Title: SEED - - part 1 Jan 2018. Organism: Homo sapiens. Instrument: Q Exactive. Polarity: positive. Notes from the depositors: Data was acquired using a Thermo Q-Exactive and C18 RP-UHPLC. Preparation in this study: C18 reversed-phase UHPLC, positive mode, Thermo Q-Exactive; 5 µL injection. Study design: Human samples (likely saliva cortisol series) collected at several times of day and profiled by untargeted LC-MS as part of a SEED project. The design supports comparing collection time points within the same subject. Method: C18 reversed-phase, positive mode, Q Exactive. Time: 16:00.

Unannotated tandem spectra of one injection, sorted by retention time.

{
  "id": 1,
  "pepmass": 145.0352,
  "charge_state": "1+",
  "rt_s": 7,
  "ms2": [[56.9652, 5], [84.9598, 100], [85.9632, 3], [97.0076, 7], [102.9702, 28], [120.9808, 17], [121.9661, 6], [122.0192, 72], [134.0124, 2]]
}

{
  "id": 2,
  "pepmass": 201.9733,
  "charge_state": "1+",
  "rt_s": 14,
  "ms2": [[84.0809, 3], [100.0241, 3], [143.0313, 8], [156.9747, 29], [172.9519, 2], [174.9852, 26], [179.9907, 100], [184.9696, 11], [198.0015, 44]]
}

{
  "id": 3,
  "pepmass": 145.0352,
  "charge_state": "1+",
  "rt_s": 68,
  "ms2": [[56.9652, 5], [69.0339, 3], [71.0493, 4], [84.9598, 100], [85.0286, 5], [85.9632, 2], [97.0075, 7], [98.0604, 3], [99.0439, 6], [102.9702, 27], [120.9808, 17], [121.9662, 4], [122.0192, 85], [138.9912, 3]]
}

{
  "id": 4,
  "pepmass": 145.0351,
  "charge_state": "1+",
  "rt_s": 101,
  "ms2": [[56.9652, 6], [71.0494, 2], [84.9598, 100], [85.0284, 4], [85.9632, 2], [97.0077, 7], [99.0440, 6], [102.9702, 26], [120.9808, 17], [121.9662, 4], [122.0192, 83], [127.0387, 3]]
}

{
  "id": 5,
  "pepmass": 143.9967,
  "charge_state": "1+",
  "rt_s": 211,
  "ms2": [[56.9652, 15], [70.0127, 8], [79.0180, 80], [84.9598, 100], [88.0231, 60], [97.0075, 6], [97.0285, 4], [102.9702, 28], [120.0236, 9], [120.9809, 14], [121.9658, 6], [122.0191, 45], [134.0125, 3], [138.9913, 2]]
}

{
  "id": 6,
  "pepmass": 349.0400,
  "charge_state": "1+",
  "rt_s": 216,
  "ms2": [[60.0448, 100], [70.0652, 56], [78.0069, 45], [86.0967, 67], [89.0597, 51], [345.2341, 50]]
}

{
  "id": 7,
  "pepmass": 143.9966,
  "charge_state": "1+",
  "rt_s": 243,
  "ms2": [[56.9652, 13], [70.0128, 12], [79.0180, 100], [81.0145, 2], [84.9597, 58], [88.0231, 70], [97.0076, 3], [97.0285, 5], [102.9702, 17], [120.0236, 6], [120.9807, 9], [121.9660, 8], [122.0191, 33], [134.0124, 2]]
}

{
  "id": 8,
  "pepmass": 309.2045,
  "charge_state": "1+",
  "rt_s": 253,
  "ms2": [[55.0547, 6], [79.0544, 5], [81.0701, 11], [99.0806, 8], [119.0858, 8], [121.1013, 7], [123.0805, 7], [131.0858, 5], [147.1171, 6], [149.0962, 5], [151.0750, 6], [273.1842, 23], [291.1951, 38], [309.2027, 100]]
}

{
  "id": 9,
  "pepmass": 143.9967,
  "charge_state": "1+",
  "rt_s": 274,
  "ms2": [[56.9652, 14], [70.0129, 12], [79.0180, 100], [84.9598, 45], [88.0232, 80], [97.0075, 3], [97.0284, 4], [102.9702, 13], [120.0236, 3], [120.9809, 7], [121.9660, 7], [122.0192, 21]]
}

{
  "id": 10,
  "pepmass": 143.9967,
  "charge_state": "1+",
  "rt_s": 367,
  "ms2": [[56.9652, 14], [62.9294, 5], [70.0127, 12], [79.0180, 100], [80.0160, 2], [81.0144, 2], [84.9597, 15], [88.0232, 74], [97.0284, 4], [102.9702, 4], [103.9554, 3], [120.9807, 3], [121.9661, 35], [122.0191, 6]]
}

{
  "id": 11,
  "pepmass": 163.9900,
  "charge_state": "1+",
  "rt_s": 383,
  "ms2": [[72.9373, 15], [90.9479, 6], [100.0241, 31], [105.0334, 100], [106.0367, 7], [113.9637, 52], [116.9663, 5], [118.0347, 16], [131.9739, 34], [139.9818, 12], [140.0296, 31], [140.9724, 7], [142.0257, 6], [147.0918, 4]]
}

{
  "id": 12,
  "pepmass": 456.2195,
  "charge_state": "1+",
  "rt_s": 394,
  "ms2": [[56.9653, 4], [136.9217, 4], [154.9323, 10], [172.9429, 59], [190.9532, 56], [225.0213, 2], [351.1519, 38], [369.1619, 100], [370.1667, 3], [387.1721, 11], [387.8969, 2], [392.1771, 3]]
}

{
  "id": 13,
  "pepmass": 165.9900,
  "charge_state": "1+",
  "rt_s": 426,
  "ms2": [[83.0604, 3], [84.9598, 100], [102.9703, 28], [115.9641, 2], [120.0809, 3], [120.9808, 15], [124.0869, 9], [125.0822, 4], [125.9864, 3], [138.9913, 2], [142.9669, 8], [143.9967, 7]]
}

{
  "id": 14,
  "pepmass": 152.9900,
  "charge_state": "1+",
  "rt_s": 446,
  "ms2": [[88.0043, 100], [89.0020, 67], [97.0096, 75], [98.0073, 50], [100.0143, 22], [101.0111, 15], [111.0203, 20], [112.0179, 18], [115.9641, 23], [117.9595, 15], [133.9746, 16], [135.9702, 10], [138.9801, 10], [140.9754, 7]]
}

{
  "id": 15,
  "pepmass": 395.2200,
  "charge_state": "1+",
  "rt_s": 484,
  "ms2": [[116.9717, 32], [116.9842, 12], [130.9999, 13], [158.9952, 25], [170.9958, 13], [173.0112, 55], [174.9901, 48], [177.0056, 41], [187.0264, 22], [189.0056, 71], [209.0840, 11], [313.1672, 29], [331.1770, 100], [349.1885, 66]]
}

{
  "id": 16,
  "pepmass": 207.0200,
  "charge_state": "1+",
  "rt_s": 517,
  "ms2": [[115.9642, 100], [116.9722, 6], [133.9747, 46], [148.0870, 3], [156.9908, 5], [165.1140, 8], [165.9910, 6], [184.0016, 16]]
}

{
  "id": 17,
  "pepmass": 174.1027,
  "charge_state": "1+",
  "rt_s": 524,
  "ms2": [[92.9041, 15], [116.9720, 8], [126.9276, 3], [133.0763, 5], [133.9298, 21], [151.9409, 100], [158.0715, 7], [169.9513, 22], [174.1023, 30]]
}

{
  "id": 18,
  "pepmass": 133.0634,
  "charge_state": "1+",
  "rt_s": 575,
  "ms2": [[64.9276, 4], [79.9967, 5], [86.0964, 8], [88.0043, 9], [89.0020, 100], [90.0006, 15], [97.0095, 8], [98.0072, 87], [99.0060, 17], [107.0125, 9], [112.0181, 5], [117.9595, 23], [118.9676, 5], [133.0635, 9]]
}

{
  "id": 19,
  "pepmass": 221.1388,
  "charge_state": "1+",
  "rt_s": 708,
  "ms2": [[80.9477, 5], [100.9536, 6], [112.9537, 6], [130.9641, 17], [135.9696, 14], [151.9643, 6], [153.9803, 100], [154.9880, 36], [162.1027, 15], [163.0860, 5], [172.9988, 19], [175.9619, 65], [191.0094, 5], [198.9778, 82]]
}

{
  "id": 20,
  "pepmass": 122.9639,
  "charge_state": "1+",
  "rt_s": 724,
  "ms2": [[56.9652, 32], [70.0128, 19], [79.0179, 100], [88.0231, 30]]
}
